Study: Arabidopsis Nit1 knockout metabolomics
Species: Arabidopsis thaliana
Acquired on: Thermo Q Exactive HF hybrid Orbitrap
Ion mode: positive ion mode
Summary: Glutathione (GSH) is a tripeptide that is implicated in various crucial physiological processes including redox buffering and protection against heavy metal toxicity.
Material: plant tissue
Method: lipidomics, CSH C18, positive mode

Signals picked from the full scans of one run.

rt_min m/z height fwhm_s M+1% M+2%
5.97 420.8101 4.9e5 4 68 -
5.97 909.5390 1.7e6 4 69 37
5.97 865.5280 9.2e5 4 68 30
5.97 892.5308 7.7e5 4 46 9
5.99 300.1451 1.2e6 16 - -
5.99 723.5221 5.8e5 4 55 -
5.99 214.0804 1.3e6 10 - -
5.99 596.5268 1.3e6 4 41 -
5.99 762.6022 1.2e6 4 54 19
5.99 436.3428 9.6e5 13 - -
5.99 601.4813 5.9e5 3 44 -
6.00 324.2175 3.9e6 14 19 -
6.00 812.6945 1.5e6 7 - -
6.00 660.5583 8.4e5 4 35 -
6.00 475.4309 6.4e5 3 31 -
6.00 188.0551 5.7e5 13 - -
6.00 766.6535 5.3e5 3 74 -
6.01 151.0757 5.1e5 3 - -
6.02 214.0744 5.5e5 13 - -
6.02 796.6107 3.7e6 3 52 18
6.02 301.1415 3.4e6 9 18 2
6.02 838.6586 2.5e6 2 55 -
6.02 903.5651 1.7e6 4 62 24
6.02 925.5356 1.5e6 4 70 33
6.02 751.5526 1.4e6 3 47 12
6.02 773.5349 1.3e6 2 45 18
6.02 603.4628 6.5e5 3 46 -
6.02 455.3738 6.4e5 3 40 -
6.02 137.6547 6.2e5 4 - -
6.02 579.5358 5.6e5 3 42 -
6.02 341.3059 5.5e5 3 15 -
6.03 413.2671 9.0e5 8 - -
6.03 812.5787 5.2e5 4 - -
6.05 216.0949 9.4e5 16 - -
6.05 200.0741 6.9e5 15 - -
6.06 782.6465 1.4e6 4 55 -
6.06 813.6975 9.3e5 7 32 -
6.06 478.3902 8.4e5 12 - -
6.06 811.6732 7.3e5 7 - -
6.07 206.0897 8.3e5 17 - -
6.07 258.0980 5.6e5 14 - -
6.07 654.6047 3.9e6 5 48 10
6.07 767.6349 2.2e6 3 72 23
6.07 845.6825 1.4e6 6 - -
6.07 810.5991 1.2e6 4 46 -
6.07 682.6277 7.7e5 6 - -
6.07 964.6950 5.8e5 4 58 -
6.07 887.7302 5.7e5 5 - -
6.07 622.5420 4.9e5 4 35 -
6.08 236.1680 1.7e6 13 - -
6.08 996.7164 5.5e5 3 83 85
6.10 800.6256 3.9e6 4 50 13
6.10 814.6336 1.4e6 4 55 -
6.10 969.6501 1.3e6 4 54 -
6.10 852.6488 9.4e5 3 56 21
6.10 209.0811 8.0e5 6 - -
6.10 191.0707 8.0e5 6 - -
6.10 341.3057 4.9e5 4 - -
6.12 907.5334 2.1e6 3 77 26
6.12 366.2646 1.3e6 13 - -
6.12 242.1211 6.0e5 42 - -
6.12 551.5521 5.6e5 3 41 -
6.13 681.6241 3.1e6 6 - -
6.13 856.6081 1.2e6 2 47 -
6.13 891.5290 8.2e5 2 - -
6.13 536.5775 7.7e5 2 47 -
6.16 894.0562 7.6e5 3 - -
6.16 834.5323 6.2e5 3 76 -
6.17 223.3889 4.5e6 5 37 -
6.17 980.6485 3.9e6 7 71 40
6.17 223.6394 3.2e6 5 16 -
6.17 994.6658 2.5e6 6 68 40
6.17 1008.6809 1.0e6 6 89 44
6.17 953.6026 9.6e5 3 - -
6.17 878.5235 7.8e5 4 69 -
6.17 937.5314 6.3e5 5 - -
6.17 1090.7172 5.4e5 5 - -
6.18 720.5540 1.4e6 6 - -
6.18 214.1057 5.5e5 54 - -
6.19 223.1304 5.9e5 5 - -
6.19 615.2465 5.5e5 4 - -
6.19 927.1113 5.2e5 3 - -
6.19 1088.7074 4.8e5 1 - -
6.22 568.4282 1.1e6 4 60 -
6.22 852.6711 9.6e5 4 66 -
6.22 721.5581 6.0e5 6 - -
6.22 192.1413 4.8e5 3 - -
6.22 838.6575 4.4e6 4 61 18
6.22 751.5512 2.7e6 4 50 16
6.22 684.2042 2.1e6 3 - -
6.22 685.2045 1.6e6 3 - -
6.22 796.6086 1.2e6 3 58 -
6.22 686.2042 1.2e6 3 48 -
6.24 748.6613 3.0e6 9 53 15
6.24 552.4333 1.3e6 6 51 -
6.24 584.5258 4.9e5 3 - -
6.24 814.6334 4.8e6 3 55 14
6.24 915.5260 3.6e6 4 73 36
6.24 870.6228 2.8e6 4 38 13
6.25 939.5495 2.7e6 5 79 41
